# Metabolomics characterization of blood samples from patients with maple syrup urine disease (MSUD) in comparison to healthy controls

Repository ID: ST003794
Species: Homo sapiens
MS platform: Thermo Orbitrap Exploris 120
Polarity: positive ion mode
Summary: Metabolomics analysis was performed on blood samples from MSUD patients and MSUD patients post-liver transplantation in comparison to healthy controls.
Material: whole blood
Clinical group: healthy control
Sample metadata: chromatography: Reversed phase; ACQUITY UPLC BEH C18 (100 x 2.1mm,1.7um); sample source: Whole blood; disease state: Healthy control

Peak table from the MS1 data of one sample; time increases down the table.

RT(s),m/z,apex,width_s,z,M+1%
97,504.2013,2.4e5,1,-,-
97,781.4270,2.4e5,2,-,-
97,525.0141,2.4e5,1,-,-
97,897.6416,2.2e5,1,-,-
97,385.1589,1.2e6,1,2,28
97,694.7291,1.2e6,2,2,92
97,794.2618,9.8e5,2,-,-
97,464.2062,8.8e5,1,-,-
97,933.1183,8.0e5,1,-,-
97,932.8827,6.2e5,1,-,-
97,785.9733,5.9e5,2,-,-
97,687.6015,5.9e5,2,2,82
97,617.6487,5.9e5,2,3,166
97,650.9752,5.5e5,2,-,-
97,491.1934,5.1e5,2,-,-
97,611.6470,5.0e5,2,-,-
97,866.0285,4.9e5,2,-,-
97,695.4812,4.8e5,1,-,-
97,769.3345,4.4e5,2,-,-
97,286.6411,4.4e5,1,-,-
97,617.9963,4.2e5,1,-,-
97,635.6783,3.9e5,1,-,-
97,635.5102,3.6e5,1,3,74
97,756.3854,3.6e5,1,-,-
97,778.1543,3.5e5,2,-,-
97,766.3937,3.4e5,2,-,-
97,331.7152,3.3e5,1,-,-
97,363.1515,3.0e5,2,-,-
97,881.3349,3.0e5,1,-,-
97,420.4399,2.9e5,1,-,-
97,483.1959,2.9e5,1,-,-
97,922.0252,2.7e5,1,-,-
97,330.6615,2.4e5,1,-,-
97,678.7727,2.2e5,1,-,-
97,419.1537,2.1e5,1,-,-
98,794.1190,1.2e6,2,-,-
98,793.9750,1.2e6,2,-,-
98,617.7600,1.1e6,2,3,56
98,687.9776,9.9e5,1,-,-
98,695.3555,8.2e5,1,-,-
98,687.8521,7.9e5,2,-,-
98,794.4054,7.5e5,2,-,-
98,618.2055,5.8e5,1,-,-
98,611.4244,5.7e5,1,-,-
98,794.5487,5.2e5,2,-,-
98,694.6039,5.0e5,1,1,47
98,785.8310,4.8e5,2,-,-
98,785.6861,4.5e5,2,-,-
98,713.2244,4.2e5,2,-,-
98,786.2607,4.0e5,1,-,-
98,786.1164,3.8e5,1,-,-
98,925.9694,3.7e5,1,3,101
98,422.1283,3.4e5,1,-,-
98,793.6885,3.4e5,1,-,-
98,922.1373,3.1e5,2,-,-
98,766.2503,3.0e5,1,-,-
98,611.7579,3.0e5,1,-,-
98,611.3130,2.8e5,1,-,-
98,753.6733,2.3e5,1,-,-
98,687.7267,8.1e5,2,-,-
98,611.5356,4.8e5,2,-,-
98,754.1029,3.7e5,1,-,-
98,754.3907,1.4e5,1,-,-
98,670.7196,1.5e5,1,-,-
98,801.6881,1.2e5,2,-,-
99,415.1083,1.9e5,2,-,-
99,881.7554,1.9e5,2,-,-
99,658.1599,1.7e5,2,-,-
99,846.9500,1.4e5,1,-,-
100,429.2021,5.1e5,2,2,39
100,428.1764,5.1e5,3,1,41
100,840.1484,4.3e5,2,-,-
100,470.1309,3.2e5,2,-,-
100,430.2104,2.9e5,2,-,-
100,612.2050,2.8e5,2,-,-
100,450.2078,2.6e5,3,-,-
100,392.1362,2.4e5,3,-,-
100,386.1362,2.2e5,2,-,-
100,881.8566,2.1e5,2,-,-
100,99.5124,1.5e6,17,-,-
100,90.5260,1.0e6,3,-,-
100,102.0341,8.4e5,4,-,-
100,905.0053,7.5e5,3,-,-
100,478.2216,5.2e5,2,-,-
100,405.1746,2.3e5,1,-,-
100,520.2326,9.6e5,2,1,27
100,265.1183,9.6e5,2,-,-
100,840.4340,7.4e5,2,-,-
100,840.2194,6.6e5,2,-,-
100,218.1209,6.5e5,2,-,-
100,446.1954,6.4e5,4,-,-
100,532.2325,6.2e5,2,-,-
100,450.2267,5.5e5,2,-,-
100,260.1856,5.3e5,2,-,-
100,905.2371,5.3e5,2,-,-
100,550.2431,5.1e5,2,-,-
100,476.2061,4.8e5,2,-,-
100,100.0114,4.8e5,4,-,-
100,674.2957,4.1e5,3,-,-
100,478.1853,4.0e5,2,-,-
100,195.0877,3.8e5,3,-,-
100,536.2275,3.7e5,2,-,-
100,460.1746,3.7e5,2,-,-
100,490.2215,3.6e5,3,-,-
100,548.2276,3.2e5,2,-,-
100,492.2011,3.2e5,2,-,-
100,506.2167,2.9e5,3,-,-
100,453.3436,2.9e5,4,-,-
100,784.5394,2.8e5,2,-,-
100,574.2430,2.7e5,3,-,-
100,269.1259,2.5e5,1,-,-
100,363.2377,2.5e5,2,-,-
100,516.2009,2.4e5,1,-,-
100,347.1236,2.4e5,2,-,-
100,114.0916,2.3e5,2,-,-
100,501.2008,2.2e5,1,-,-
100,287.1002,2.2e5,2,-,-
100,450.1899,1.9e5,2,-,-
100,904.9292,1.4e6,2,-,-
100,904.8515,1.1e6,2,-,-
100,905.0832,1.1e6,2,-,-
100,464.2060,1.0e6,4,1,26
100,570.3404,1.0e6,2,1,27
100,308.0910,1.0e6,4,-,-
100,504.2375,1.0e6,3,1,22
100,840.3628,8.9e5,2,-,-
100,904.7750,8.8e5,2,-,-
100,840.2909,7.3e5,2,-,-
100,905.1603,7.0e5,2,-,-
100,448.2110,6.7e5,2,1,44
100,273.0232,6.5e5,2,-,-
100,430.1708,6.4e5,3,-,-
100,904.6972,5.9e5,2,-,-
100,158.9613,5.8e5,2,-,-
100,494.2166,5.5e5,2,-,-
100,387.2199,5.0e5,2,-,-
100,534.2483,4.7e5,2,-,-
100,246.1700,4.5e5,2,-,-
100,198.0761,4.4e5,2,-,-
100,275.0202,4.2e5,2,-,-
100,385.2198,4.2e5,3,-,-
100,416.1915,4.1e5,3,-,-
100,706.3223,3.9e5,2,-,-
100,568.2886,3.7e5,4,-,-
100,905.3912,3.7e5,2,-,-
100,244.1907,3.6e5,2,-,-
100,171.1379,3.5e5,2,-,-
100,111.0394,3.5e5,3,-,-
100,534.2117,3.5e5,2,-,-
100,422.1954,3.2e5,3,-,-
100,504.2011,3.2e5,2,-,-
100,94.0451,3.0e5,5,-,-
100,420.1792,3.0e5,4,-,-
100,584.2833,2.9e5,2,-,-
100,451.2302,2.7e5,3,-,-
100,245.1860,2.7e5,1,-,-
100,678.3274,2.6e5,2,-,-
100,274.2012,2.4e5,2,-,-
100,230.1751,2.3e5,1,-,-
100,349.0543,2.2e5,8,-,-
100,267.1200,2.1e5,3,-,-
100,608.3197,1.9e5,2,-,-
100,428.6781,1.9e5,4,-,-
100,184.0967,1.9e5,1,-,-
101,840.5056,6.3e5,2,-,-
101,933.1769,4.4e5,4,-,-
101,784.2713,4.3e5,2,-,-
101,676.3116,4.2e5,2,-,-
101,904.6202,3.9e5,5,-,-
101,784.4045,3.7e5,3,-,-
101,82.5371,3.5e5,4,-,-
101,171.0992,3.5e5,2,-,-
101,634.3009,3.5e5,3,-,-
101,395.1336,3.4e5,2,-,-
101,378.1386,3.4e5,2,-,-
101,840.0740,3.2e5,2,-,-
101,905.3142,3.2e5,3,-,-
101,300.2169,2.7e5,2,-,-
101,636.3169,2.6e5,2,-,-
101,340.2593,2.6e5,3,-,-
101,442.1922,2.5e5,2,-,-
101,486.2263,2.4e5,2,-,-
101,459.6706,2.4e5,3,-,-
101,99.5313,2.1e5,3,-,-
101,560.2637,1.9e5,3,-,-
101,474.1903,1.9e5,2,-,-
101,186.1124,1.3e6,2,-,-
101,169.0859,5.4e5,6,-,-
101,183.1015,4.8e5,6,-,-
101,401.1889,4.0e5,3,-,-
101,566.2728,4.0e5,4,-,-
101,500.2064,3.6e5,3,-,-
101,319.1286,3.3e5,3,-,-
101,367.2380,3.1e5,2,-,-
101,290.1597,3.1e5,5,-,-
101,881.2782,3.1e5,3,-,-
101,464.2420,3.1e5,2,-,-
101,160.1332,2.8e5,3,-,-
101,528.2933,2.5e5,2,-,-
101,241.1072,2.5e5,4,-,-
